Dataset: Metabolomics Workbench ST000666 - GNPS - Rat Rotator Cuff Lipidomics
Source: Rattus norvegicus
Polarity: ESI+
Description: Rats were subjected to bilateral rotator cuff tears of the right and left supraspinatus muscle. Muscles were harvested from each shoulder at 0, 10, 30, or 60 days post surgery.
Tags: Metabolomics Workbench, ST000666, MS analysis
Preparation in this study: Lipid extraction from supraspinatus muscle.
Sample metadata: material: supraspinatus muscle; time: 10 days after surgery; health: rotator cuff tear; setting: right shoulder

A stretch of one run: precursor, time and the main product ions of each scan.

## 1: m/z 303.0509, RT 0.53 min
136.9406 3
235.1628 3
241.1311 17
266.1512 30
277.0393 10
277.0850 46
277.1822 12
277.2224 5
277.2709 15
303.0521 100

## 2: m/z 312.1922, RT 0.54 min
165.0534 11
193.1240 10
239.1254 12
266.1524 10
277.0831 17
277.1028 13
277.1770 12
303.0522 100
303.1297 10
312.1954 89

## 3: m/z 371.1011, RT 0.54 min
119.0106 8
144.9270 9
159.0278 29
195.0365 17
234.9989 30
239.1284 9
271.1060 8
303.0504 35
312.1944 85
371.1000 100

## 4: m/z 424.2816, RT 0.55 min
159.0281 8
234.9982 19
303.0540 11
312.1996 18
326.2086 9
371.0402 66
371.1026 52
371.1693 18
371.2682 7
424.2832 100

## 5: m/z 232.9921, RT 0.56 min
146.8765 4
149.1364 2
151.1509 5
175.1494 22
193.1595 24
211.1382 2
211.1707 13
217.1599 5
228.1938 38
232.9905 100

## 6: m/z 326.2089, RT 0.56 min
132.0786 3
175.1487 11
193.1590 8
211.1653 3
228.1977 21
232.9917 51
233.0785 7
233.1526 4
266.1485 9
326.2084 100

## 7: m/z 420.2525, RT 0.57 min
283.1182 7
342.1974 21
358.2270 100
403.1814 4
408.9907 13
409.1626 100
409.2393 6
409.2947 5
420.2537 21

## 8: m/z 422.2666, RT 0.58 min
195.0355 18
283.1196 7
342.1965 18
358.2285 85
408.9910 9
409.1619 98
409.2123 5
409.2998 6
420.2570 33
422.2658 100

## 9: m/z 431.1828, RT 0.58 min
195.0356 52
237.0819 54
342.1969 10
358.2277 29
409.1628 53
420.2567 14
422.1723 8
422.2321 10
422.2677 100
431.1836 50

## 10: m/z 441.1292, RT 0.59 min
195.0349 32
237.0826 40
358.2304 10
409.1618 16
422.2665 41
431.1099 7
431.1835 29
431.2661 19
431.3237 7
441.1320 100

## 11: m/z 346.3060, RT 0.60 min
59.0634 100
346.3058 29

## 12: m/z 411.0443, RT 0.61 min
217.0180 33
267.1250 10
281.1083 4
346.3095 5
356.2123 22
372.2421 100
387.1798 83
404.2104 14

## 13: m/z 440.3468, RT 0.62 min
59.0637 7
217.0158 7
281.1381 11
372.2437 21
387.1791 26
404.2109 5
415.2127 100
432.2384 36
432.3181 4
440.3451 28

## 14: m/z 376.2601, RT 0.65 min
149.0603 5
175.1206 7
280.1816 16
285.2032 4
324.2452 100
368.2814 52
376.2603 22

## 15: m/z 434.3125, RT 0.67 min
59.0624 16
119.0855 4
415.2130 27
417.2173 16
424.9799 6
425.1360 100
425.2682 5
425.2856 7
425.3404 5
434.3136 42

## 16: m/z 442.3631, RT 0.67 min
59.0623 26
381.2545 6
417.2184 17
425.1397 41
434.1667 5
434.1983 7
434.2617 10
434.3114 100
442.3632 57

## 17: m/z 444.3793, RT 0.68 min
59.0633 42
400.9971 9
417.2196 12
425.1379 16
434.3126 60
442.1425 12
442.2317 11
442.3193 12
442.3673 100
444.3748 31

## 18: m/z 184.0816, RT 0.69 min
82.9994 45
101.0089 100
111.0039 54
119.0189 23
124.0246 39
142.0344 25
143.0556 35
149.0601 20
161.0646 27
184.0812 9

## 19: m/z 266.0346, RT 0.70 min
143.0528 34
161.0255 50
161.0661 100
179.0780 29
184.0760 24
184.1741 24
203.1099 36
243.0152 39
249.1876 23
261.0331 23

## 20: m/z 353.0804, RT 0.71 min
59.0629 14
149.0586 47
232.9846 17
234.9802 12
277.0266 13
295.0382 37
315.1225 32
337.1067 100
337.2270 20
353.0810 66

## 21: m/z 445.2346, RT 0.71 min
59.0629 100
269.0055 9
295.0363 21
311.0126 8
315.1209 11
337.1043 41
337.2289 7
353.0795 34
353.2412 8
445.2391 97

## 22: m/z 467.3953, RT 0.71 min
59.0632 9
261.0075 6
269.0017 6
295.0370 8
332.1464 5
337.1053 25
353.0776 26
409.3489 10
445.2436 100
467.3969 31

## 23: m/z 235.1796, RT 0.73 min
86.0978 21
156.9719 5
162.0551 100
162.0769 7
174.9874 7
180.0656 61
180.9807 11
181.0360 9
216.9934 4
235.1799 46

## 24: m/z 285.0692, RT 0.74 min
177.0081 21
200.0600 26
225.0064 23
241.1275 100
241.1770 38
243.0186 43
258.9957 24
261.0292 83
267.1736 28
277.0071 61

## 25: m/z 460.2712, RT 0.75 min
119.0866 27
135.0790 38
225.1242 14
241.1290 14
261.0286 56
277.0115 13
281.1386 13
377.0287 21
415.2101 100
460.2704 98

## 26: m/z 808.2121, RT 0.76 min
498.1513 9
557.1641 47
614.1816 13
616.1780 100
808.2104 11

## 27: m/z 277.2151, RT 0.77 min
130.8946 5
147.0826 4
195.0351 100
221.1147 6
237.0833 41
277.2131 18

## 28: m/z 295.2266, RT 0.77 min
116.9674 14
151.1136 9
161.1316 5
179.1435 7
195.0363 100
222.1214 5
237.0829 85
277.1790 7
277.2179 53
295.2264 21

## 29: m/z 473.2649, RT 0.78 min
59.0630 56
195.0354 13
237.0821 16
277.2156 14
295.2244 3
370.1955 4
370.2949 69
473.2626 100

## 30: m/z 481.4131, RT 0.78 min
59.0648 11
195.0346 9
237.0813 6
277.2119 6
370.2963 43
471.7970 4
473.2643 100
473.3571 6
481.4121 24
